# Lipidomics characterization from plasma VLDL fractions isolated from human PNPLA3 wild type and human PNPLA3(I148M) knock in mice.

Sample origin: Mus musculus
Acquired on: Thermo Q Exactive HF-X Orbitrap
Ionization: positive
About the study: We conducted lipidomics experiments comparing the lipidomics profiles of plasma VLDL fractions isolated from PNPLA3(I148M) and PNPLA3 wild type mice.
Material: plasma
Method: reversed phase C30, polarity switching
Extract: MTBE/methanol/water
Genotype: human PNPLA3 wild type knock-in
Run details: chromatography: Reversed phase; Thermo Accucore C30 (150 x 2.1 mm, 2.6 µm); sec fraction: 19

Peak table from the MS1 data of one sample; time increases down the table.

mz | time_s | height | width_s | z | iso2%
369.298 | 1504 | 3.7e5 | 11 | - | -
522.509 | 1504 | 3.4e5 | 63 | - | -
971.002 | 1504 | 3.4e5 | 27 | - | -
954.007 | 1504 | 3.3e5 | 23 | - | -
265.202 | 1504 | 3.2e5 | 5 | - | -
327.178 | 1504 | 2.5e5 | 4 | - | -
280.097 | 1504 | 2.5e5 | 16 | - | -
897.946 | 1505 | 3.4e5 | 29 | - | -
214.217 | 1505 | 3.1e5 | 11 | - | -
622.603 | 1505 | 3.0e5 | 6 | - | -
686.655 | 1505 | 2.9e5 | 12 | - | -
745.756 | 1505 | 2.7e5 | 10 | - | -
817.819 | 1505 | 2.4e5 | 5 | - | -
994.074 | 1506 | 7.7e5 | 186 | - | -
299.110 | 1506 | 6.0e5 | 77 | - | -
1013.995 | 1506 | 5.9e5 | 87 | - | -
814.715 | 1506 | 5.3e5 | 136 | - | -
981.030 | 1506 | 3.4e5 | 17 | - | -
620.599 | 1506 | 3.3e5 | 16 | - | -
483.272 | 1506 | 3.2e5 | 51 | - | -
409.198 | 1506 | 2.9e5 | 18 | - | -
241.202 | 1506 | 2.8e5 | 17 | - | -
295.213 | 1506 | 2.7e5 | 7 | - | -
345.188 | 1506 | 2.4e5 | 25 | - | -
425.366 | 1506 | 2.3e5 | 11 | - | -
1042.024 | 1507 | 9.8e5 | 189 | - | -
213.110 | 1507 | 5.0e5 | 153 | - | -
1210.216 | 1507 | 4.4e5 | 91 | - | -
761.756 | 1507 | 3.7e5 | 15 | - | -
224.847 | 1507 | 3.5e5 | 32 | - | -
1029.014 | 1507 | 2.9e5 | 7 | - | -
549.481 | 1507 | 2.9e5 | 15 | - | -
1038.100 | 1507 | 2.8e5 | 7 | - | -
759.753 | 1507 | 2.7e5 | 8 | - | -
686.440 | 1507 | 2.7e5 | 15 | - | -
860.765 | 1507 | 2.5e5 | 9 | - | -
340.332 | 1507 | 2.4e5 | 11 | - | -
881.947 | 1507 | 2.3e5 | 9 | - | -
703.690 | 1508 | 3.7e5 | 29 | - | -
995.009 | 1508 | 3.3e5 | 5 | - | -
